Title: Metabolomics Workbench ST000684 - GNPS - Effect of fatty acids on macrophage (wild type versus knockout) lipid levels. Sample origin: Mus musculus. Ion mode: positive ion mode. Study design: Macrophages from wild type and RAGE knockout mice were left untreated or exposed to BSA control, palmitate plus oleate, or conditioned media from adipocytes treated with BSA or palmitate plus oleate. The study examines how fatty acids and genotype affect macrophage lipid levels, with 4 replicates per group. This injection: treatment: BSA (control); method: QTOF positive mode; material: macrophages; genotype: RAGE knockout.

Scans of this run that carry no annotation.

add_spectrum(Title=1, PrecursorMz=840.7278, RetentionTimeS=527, peak_mz=[840.732, 822.721, 678.678, 660.664, 655.563, 644.670, 642.652, 630.659, 292.304, 282.277, 264.267, 252.266], int=[52, 100, 6, 46, 33, 2, 13, 1, 2, 2, 16, 1])

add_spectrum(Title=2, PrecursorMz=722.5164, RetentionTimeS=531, peak_mz=[722.507, 705.680, 705.499, 635.668, 607.579, 607.553, 579.358, 453.215, 88.112], int=[45, 1, 100, 2, 2, 2, 6, 2, 2])

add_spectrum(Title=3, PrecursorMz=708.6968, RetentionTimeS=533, peak_mz=[708.696, 706.443, 650.642, 632.632, 614.620, 264.267, 59.063], int=[100, 2, 3, 10, 1, 2, 27])

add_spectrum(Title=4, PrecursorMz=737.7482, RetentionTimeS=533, peak_mz=[737.749, 720.517, 702.582, 650.641, 632.633, 614.625, 579.534, 282.280, 264.268, 88.113], int=[100, 3, 1, 11, 25, 2, 1, 1, 4, 35])

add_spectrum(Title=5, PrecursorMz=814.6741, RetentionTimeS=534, peak_mz=[814.672, 812.066, 797.722, 796.697, 779.550, 763.529, 763.498, 754.619, 754.453, 747.488, 745.513, 712.569, 674.635, 673.650, 672.629, 629.547, 628.542, 627.529, 607.577, 546.392, 498.378, 451.415, 425.399, 423.384, 392.291, 390.280, 307.300, 184.072], int=[100, 1, 1, 4, 2, 3, 1, 8, 1, 1, 3, 1, 2, 9, 4, 28, 1, 1, 1, 1, 1, 3, 1, 19, 9, 1, 1, 5])

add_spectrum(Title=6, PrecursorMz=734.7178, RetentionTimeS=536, peak_mz=[734.713, 732.384, 732.195, 717.652, 717.471, 699.663, 699.398, 674.607, 658.693, 658.668, 658.632, 647.651, 633.664, 633.635, 619.544, 615.631, 609.254, 549.491, 463.392, 305.283, 184.072, 88.113, 59.063], int=[100, 1, 1, 3, 2, 2, 1, 1, 2, 1, 2, 3, 5, 13, 3, 1, 3, 9, 2, 2, 39, 1, 6])

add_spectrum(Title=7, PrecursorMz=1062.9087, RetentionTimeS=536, peak_mz=[1045.815, 896.714, 672.625, 656.577, 413.262], int=[1, 4, 100, 2, 10])

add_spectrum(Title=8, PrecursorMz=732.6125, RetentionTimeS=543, peak_mz=[715.594, 715.525, 714.662, 697.624, 674.636, 664.651, 646.669, 646.643, 617.563, 617.537, 602.519, 573.490, 547.331, 463.305, 445.288, 373.277, 272.924, 251.273, 211.027, 193.016, 184.072, 120.994], int=[98, 5, 4, 5, 11, 7, 4, 9, 4, 6, 6, 11, 12, 19, 7, 17, 4, 4, 7, 16, 100, 15])

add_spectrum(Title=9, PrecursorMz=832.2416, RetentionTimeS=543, peak_mz=[832.241, 829.584, 815.220, 814.794, 773.507, 772.655, 772.616, 772.413, 745.475, 691.660, 649.505, 647.588, 647.490, 577.155, 577.118, 503.107, 429.087, 415.042, 400.984, 355.072, 341.016, 281.050, 266.997, 221.083, 207.031, 184.071, 147.064], int=[100, 1, 1, 1, 1, 1, 1, 1, 1, 24, 1, 1, 1, 1, 1, 4, 3, 2, 1, 18, 2, 6, 1, 4, 1, 2, 1])

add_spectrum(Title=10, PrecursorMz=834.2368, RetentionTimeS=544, peak_mz=[834.242, 817.749, 817.696, 817.215, 781.764, 774.482, 774.409, 752.625, 747.597, 747.493, 715.458, 693.671, 649.518, 505.100, 503.095, 430.097, 429.092, 417.034, 357.070, 356.071, 355.071, 341.021, 283.048, 282.050, 281.051, 221.079, 207.997, 184.072], int=[100, 1, 2, 2, 1, 1, 2, 1, 1, 11, 1, 7, 6, 1, 1, 1, 1, 1, 7, 5, 9, 1, 3, 2, 4, 2, 4, 3])

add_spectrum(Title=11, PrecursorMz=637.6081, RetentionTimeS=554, peak_mz=[619.658, 395.354, 369.390, 368.389, 287.311, 286.310, 269.302, 268.298], int=[100, 2, 16, 12, 5, 7, 32, 41])

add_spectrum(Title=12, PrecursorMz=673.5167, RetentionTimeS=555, peak_mz=[671.201, 656.590, 655.624, 640.643, 638.613, 575.506, 575.480, 553.508, 358.342, 281.291], int=[1, 2, 1, 2, 100, 3, 2, 5, 12, 1])

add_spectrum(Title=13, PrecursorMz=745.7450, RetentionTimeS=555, peak_mz=[745.735, 743.402, 727.703, 727.648, 713.753, 713.620, 710.649, 709.667, 686.628, 685.646, 685.619, 680.617, 679.617, 647.518, 647.498, 647.465, 644.655, 641.624, 640.648, 639.620, 631.574, 630.547, 605.531, 604.540, 272.921, 184.074, 88.113, 88.076], int=[100, 2, 2, 1, 2, 1, 2, 2, 1, 2, 1, 4, 3, 2, 1, 1, 2, 2, 1, 2, 1, 7, 1, 4, 1, 1, 34, 2])

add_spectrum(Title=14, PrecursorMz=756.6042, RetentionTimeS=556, peak_mz=[756.605, 739.682, 739.609, 697.477, 696.584, 636.542, 573.483, 551.499, 416.306, 397.290, 337.243, 184.072], int=[100, 1, 1, 1, 28, 1, 1, 1, 1, 2, 15, 1])

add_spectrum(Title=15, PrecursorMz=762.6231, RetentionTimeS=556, peak_mz=[702.605, 680.621, 577.519, 343.256, 184.071], int=[6, 100, 17, 2, 4])

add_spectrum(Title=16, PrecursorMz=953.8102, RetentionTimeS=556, peak_mz=[894.682, 894.590, 894.517, 893.619, 876.571, 846.550, 675.665, 675.581, 658.637, 640.624, 360.350, 279.159, 205.085, 184.070, 149.021], int=[1, 2, 2, 2, 1, 8, 24, 2, 5, 100, 6, 28, 6, 1, 5])

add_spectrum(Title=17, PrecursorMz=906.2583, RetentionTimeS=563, peak_mz=[906.259, 889.240, 629.526, 503.104, 429.087, 415.035, 369.128, 355.070, 341.018, 295.103, 281.050, 266.998, 221.085, 207.031, 147.064], int=[100, 1, 1, 2, 16, 1, 1, 11, 4, 2, 3, 1, 3, 1, 1])

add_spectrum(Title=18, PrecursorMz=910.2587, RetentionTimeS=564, peak_mz=[910.261, 907.873, 893.643, 893.204, 877.591, 863.590, 850.547, 850.509, 847.587, 835.532, 831.554, 831.518, 823.519, 817.536, 817.505, 785.264, 593.260, 433.078, 432.089, 431.084, 430.101, 417.041, 357.069, 356.073, 355.072, 281.052, 266.996, 221.085], int=[100, 2, 2, 1, 1, 2, 2, 3, 2, 1, 4, 3, 2, 2, 2, 1, 4, 2, 3, 7, 2, 1, 4, 2, 3, 1, 1, 2])

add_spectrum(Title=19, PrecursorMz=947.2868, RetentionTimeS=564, peak_mz=[947.287, 930.852, 929.867, 912.873, 912.741, 911.409, 887.675, 887.599, 887.520, 887.452, 880.516, 862.585, 817.617, 669.627, 59.062], int=[100, 1, 1, 2, 1, 1, 1, 2, 1, 1, 1, 1, 2, 1, 4])

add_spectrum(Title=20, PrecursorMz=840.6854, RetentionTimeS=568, peak_mz=[840.687, 823.773, 823.735, 805.738, 793.580, 793.550, 782.553, 775.556, 763.510, 656.591, 655.567, 654.549, 653.549, 551.498, 549.482, 521.464, 467.316, 449.359, 371.304, 203.176, 197.081], int=[100, 1, 2, 1, 1, 2, 1, 3, 3, 1, 51, 1, 1, 3, 1, 1, 1, 1, 1, 1, 1])

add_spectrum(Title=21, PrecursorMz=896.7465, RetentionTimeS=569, peak_mz=[896.743, 893.933, 879.819, 879.762, 879.702, 879.531, 878.605, 861.822, 861.746, 861.688, 831.685, 831.658, 819.626, 713.646, 711.653, 711.623, 632.613, 628.518, 614.599, 579.546, 579.519, 578.522, 320.232, 207.996, 197.084, 102.126, 101.106, 100.114], int=[100, 1, 1, 1, 1, 1, 1, 1, 3, 2, 3, 2, 1, 1, 1, 2, 1, 1, 1, 1, 2, 2, 1, 1, 1, 8, 1, 1])

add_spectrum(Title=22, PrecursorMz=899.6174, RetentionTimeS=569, peak_mz=[899.625, 864.753, 839.474, 839.407, 822.585, 817.606, 812.651, 812.582, 798.448, 792.552, 792.521, 762.529, 762.494, 617.507, 102.128], int=[22, 2, 2, 1, 3, 100, 2, 2, 1, 2, 1, 1, 3, 2, 1])

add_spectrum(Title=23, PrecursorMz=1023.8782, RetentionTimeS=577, peak_mz=[1023.883, 1020.619, 769.656, 767.647, 741.631, 739.613, 184.072, 59.062], int=[100, 1, 1, 1, 1, 1, 12, 1])

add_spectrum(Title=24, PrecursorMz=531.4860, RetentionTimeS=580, peak_mz=[531.488, 529.792, 495.444, 494.949, 123.117], int=[100, 1, 2, 3, 5])

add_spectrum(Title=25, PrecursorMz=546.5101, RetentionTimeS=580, peak_mz=[546.510, 544.768, 529.381, 511.385, 510.464, 509.967, 403.239, 291.230, 123.116, 81.071], int=[100, 1, 4, 1, 1, 2, 1, 1, 5, 1])

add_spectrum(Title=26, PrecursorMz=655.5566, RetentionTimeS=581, peak_mz=[638.646, 638.593, 638.424, 638.317, 637.628, 620.636, 606.652, 606.610, 595.353, 588.584, 557.511, 551.506, 511.445, 377.133, 285.257, 255.209, 173.133, 161.136, 147.115, 88.111], int=[8, 12, 4, 5, 16, 10, 8, 4, 6, 8, 4, 37, 61, 22, 5, 100, 4, 7, 4, 4])

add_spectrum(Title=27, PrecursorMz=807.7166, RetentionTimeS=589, peak_mz=[807.705, 790.857, 790.772, 790.657, 789.788, 789.751, 789.633, 773.624, 772.783, 772.742, 772.655, 771.486, 747.655, 747.518, 747.455, 744.443, 740.767, 725.569, 722.483, 722.456, 720.604, 720.454, 692.669, 687.424, 682.300, 536.462, 184.073, 59.063], int=[100, 1, 3, 2, 1, 1, 1, 1, 2, 1, 6, 1, 1, 1, 2, 2, 1, 1, 1, 1, 1, 2, 1, 7, 1, 1, 2, 4])

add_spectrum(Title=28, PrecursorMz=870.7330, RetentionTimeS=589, peak_mz=[870.735, 853.711, 835.747, 812.697, 812.643, 810.598, 805.511, 785.632, 769.466, 698.574, 686.601, 685.603, 684.587, 669.587, 599.496, 581.534, 552.502, 551.502, 549.494, 537.486, 523.464, 522.455, 467.376, 453.350, 441.320, 439.369, 425.323, 397.330], int=[100, 1, 1, 1, 1, 1, 1, 1, 1, 1, 1, 7, 1, 1, 1, 1, 1, 12, 1, 1, 3, 1, 1, 1, 3, 1, 5, 1])

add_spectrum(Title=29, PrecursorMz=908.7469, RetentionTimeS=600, peak_mz=[891.794, 890.882, 890.833, 873.858, 873.786, 864.600, 855.769, 850.694, 849.384, 848.692, 835.773, 826.783, 823.668, 821.511, 813.367, 804.503, 637.523, 635.563, 623.505, 561.493, 533.504, 427.356, 203.176, 187.153, 177.163, 163.146, 149.132, 135.115], int=[100, 4, 7, 4, 26, 4, 6, 4, 7, 4, 5, 3, 11, 4, 6, 4, 8, 6, 7, 11, 4, 4, 4, 4, 4, 4, 4, 4])

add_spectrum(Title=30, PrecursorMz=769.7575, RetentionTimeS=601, peak_mz=[696.659, 628.542, 580.535, 552.505, 551.503, 524.476, 523.472, 510.458, 509.455, 496.445, 495.440, 468.411, 467.409, 211.206], int=[2, 5, 2, 35, 12, 100, 45, 5, 2, 87, 49, 3, 2, 2])

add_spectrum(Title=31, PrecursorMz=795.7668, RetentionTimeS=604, peak_mz=[778.704, 722.685, 578.524, 577.515, 552.506, 551.508, 550.493, 549.489, 538.492, 536.476, 535.476, 524.476, 523.473, 522.461, 521.458, 496.446, 495.443], int=[4, 4, 17, 4, 13, 7, 100, 44, 3, 7, 3, 98, 51, 98, 52, 24, 13])

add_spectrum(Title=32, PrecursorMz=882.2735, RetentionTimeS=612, peak_mz=[882.269, 831.769, 795.494, 613.880, 612.890, 611.883, 610.870, 609.865, 608.869, 582.841, 581.834, 580.826, 579.825, 578.817, 577.810, 576.796], int=[100, 1, 1, 1, 4, 6, 9, 8, 1, 1, 3, 7, 13, 17, 14, 1])

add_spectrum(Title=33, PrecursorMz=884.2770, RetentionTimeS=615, peak_mz=[884.284, 867.794, 849.792, 802.702, 801.696, 797.515, 630.624, 628.600, 625.536, 611.557, 611.497, 599.499, 597.517, 597.482, 585.488, 583.534, 580.826, 579.830, 563.499, 551.504, 537.526, 537.473, 523.474, 520.500, 387.311, 313.272, 287.241, 239.237], int=[27, 30, 68, 27, 3, 6, 4, 4, 52, 100, 5, 7, 3, 3, 3, 3, 7, 4, 25, 49, 32, 3, 3, 3, 8, 12, 3, 3])

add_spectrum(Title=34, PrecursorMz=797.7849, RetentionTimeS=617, peak_mz=[797.774, 795.231, 724.697, 658.649, 580.539, 552.507, 551.504, 538.492, 524.476, 523.472, 496.444, 495.441, 123.116], int=[100, 1, 5, 1, 1, 17, 8, 1, 27, 16, 1, 1, 1])

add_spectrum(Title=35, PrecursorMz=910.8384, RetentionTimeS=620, peak_mz=[893.840, 893.797, 875.805, 853.721, 831.529, 828.715, 827.714, 817.528, 651.547, 637.575, 637.524, 625.538, 623.498, 613.889, 612.884, 611.882, 611.559, 610.873, 609.866, 608.859, 607.849, 606.844, 605.837, 593.272, 577.519, 565.521, 563.540, 551.504], int=[7, 15, 22, 5, 10, 100, 5, 11, 6, 23, 8, 9, 7, 5, 14, 24, 8, 29, 16, 30, 39, 41, 6, 7, 10, 39, 7, 6])

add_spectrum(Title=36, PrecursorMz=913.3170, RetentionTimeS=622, peak_mz=[913.321, 910.407, 614.891, 613.890, 612.885, 611.879, 610.872, 609.867, 608.861, 607.854], int=[100, 1, 1, 5, 13, 17, 24, 31, 28, 2])

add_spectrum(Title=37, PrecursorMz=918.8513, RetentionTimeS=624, peak_mz=[916.413, 616.900, 615.903, 614.894, 613.890, 612.887, 611.907], int=[3, 1, 17, 64, 100, 18, 2])

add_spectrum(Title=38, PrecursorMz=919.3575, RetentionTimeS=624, peak_mz=[919.353, 916.422, 616.899, 616.523, 615.903, 614.894, 613.890, 612.888, 611.920], int=[100, 4, 2, 2, 21, 83, 67, 14, 1])

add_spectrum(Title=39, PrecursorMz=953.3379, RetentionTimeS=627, peak_mz=[953.342, 936.703, 936.666, 906.634, 893.469, 888.654, 876.605, 868.746, 868.732, 864.596, 846.549, 846.498, 845.569, 680.566, 654.541, 622.292, 621.294, 606.569, 579.539, 578.520, 59.062], int=[100, 2, 3, 1, 1, 1, 1, 1, 1, 1, 4, 1, 1, 1, 1, 2, 1, 1, 1, 1, 4])

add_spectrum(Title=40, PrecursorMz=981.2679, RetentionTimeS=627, peak_mz=[981.266, 946.824, 946.774, 923.370, 923.303, 922.313, 922.274, 921.681, 921.306, 921.270, 88.115], int=[100, 1, 1, 1, 29, 3, 1, 1, 3, 1, 1])

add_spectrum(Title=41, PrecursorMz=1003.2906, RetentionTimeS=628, peak_mz=[1003.302, 986.822, 986.791, 968.694, 959.279, 943.766, 923.324, 922.571, 922.307, 921.294, 920.301, 918.790, 918.283, 704.574, 656.572, 655.535, 653.547, 653.496, 625.515, 612.884, 104.071, 103.087, 103.032, 102.127], int=[95, 2, 3, 1, 4, 3, 1, 2, 2, 100, 2, 4, 16, 3, 2, 1, 2, 1, 2, 3, 1, 2, 1, 11])

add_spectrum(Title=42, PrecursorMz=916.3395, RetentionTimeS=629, peak_mz=[916.340, 913.413, 614.894, 613.891, 612.886, 611.879, 610.873], int=[100, 1, 2, 19, 45, 47, 5])

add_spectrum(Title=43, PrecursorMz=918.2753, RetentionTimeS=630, peak_mz=[915.415, 614.896, 613.892, 612.885, 611.900], int=[1, 14, 100, 14, 1])

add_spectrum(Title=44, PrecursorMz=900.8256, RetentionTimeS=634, peak_mz=[883.778, 627.536, 599.505, 579.536, 341.305, 313.274, 287.237, 269.226, 203.178], int=[20, 34, 33, 100, 7, 6, 14, 7, 7])

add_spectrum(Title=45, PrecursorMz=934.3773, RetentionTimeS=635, peak_mz=[934.379, 917.867, 917.828, 917.785, 916.906, 916.862, 899.741, 883.833, 870.822, 857.701, 827.683, 827.648, 797.791, 780.759, 756.726, 676.514, 651.525, 630.927, 629.920, 628.913, 614.901, 613.892, 612.886, 611.534, 597.863, 587.541, 102.127], int=[100, 2, 2, 10, 3, 2, 6, 15, 3, 4, 4, 4, 2, 11, 2, 2, 4, 5, 36, 3, 2, 18, 2, 3, 2, 3, 8])

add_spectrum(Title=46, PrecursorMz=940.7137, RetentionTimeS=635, peak_mz=[940.721, 937.766, 923.837, 923.810, 922.914, 896.749, 896.721, 882.762, 858.767, 858.727, 857.731, 855.732, 839.779, 681.605, 667.593, 667.564, 655.560, 653.578, 653.539, 641.550, 639.522, 627.541, 625.516, 603.548, 603.531, 599.490, 594.558, 591.528], int=[100, 1, 1, 3, 1, 2, 1, 26, 1, 1, 1, 60, 1, 1, 1, 1, 1, 1, 3, 4, 1, 1, 1, 1, 1, 1, 1, 4])

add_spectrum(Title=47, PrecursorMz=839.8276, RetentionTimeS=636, peak_mz=[839.818, 766.741, 700.695, 580.537, 579.529, 566.522, 565.517, 552.505, 551.503, 538.490, 537.484], int=[100, 3, 1, 5, 2, 19, 5, 10, 6, 4, 3])

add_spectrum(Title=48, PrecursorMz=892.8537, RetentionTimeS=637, peak_mz=[875.841, 875.717, 857.867, 857.705, 827.660, 815.610, 799.636, 798.780, 785.587, 619.559, 605.551, 604.537, 603.535, 603.417, 593.572, 592.540, 579.527, 577.509, 575.381, 323.099, 295.071, 59.063], int=[3, 16, 3, 55, 55, 3, 3, 3, 2, 3, 4, 6, 38, 2, 100, 9, 2, 2, 18, 11, 2, 4])

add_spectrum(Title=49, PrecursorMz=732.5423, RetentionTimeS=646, peak_mz=[732.549, 715.739, 715.659, 715.579, 715.518, 714.786, 714.696, 697.703, 673.021, 634.535, 617.542, 591.544, 547.335, 547.322, 502.100, 399.065, 185.078, 184.073], int=[100, 3, 2, 2, 1, 1, 2, 2, 1, 2, 2, 3, 1, 2, 1, 1, 1, 17])

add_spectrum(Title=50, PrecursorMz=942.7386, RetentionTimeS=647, peak_mz=[942.741, 939.848, 925.861, 925.826, 924.916, 924.860, 898.753, 884.774, 884.707, 860.783, 857.757, 683.596, 669.602, 669.578, 655.579, 655.549, 645.586, 643.568, 641.589, 641.551, 629.562, 620.530, 605.573, 605.544, 601.508, 593.550, 565.521, 315.275], int=[100, 2, 4, 8, 2, 2, 2, 26, 2, 2, 71, 1, 2, 3, 6, 7, 1, 4, 2, 7, 2, 2, 2, 4, 3, 6, 3, 2])

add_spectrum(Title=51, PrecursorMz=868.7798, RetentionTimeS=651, peak_mz=[866.048, 581.539, 580.536, 579.533, 578.688, 328.292, 254.256, 253.251], int=[3, 100, 99, 57, 2, 1, 3, 3])
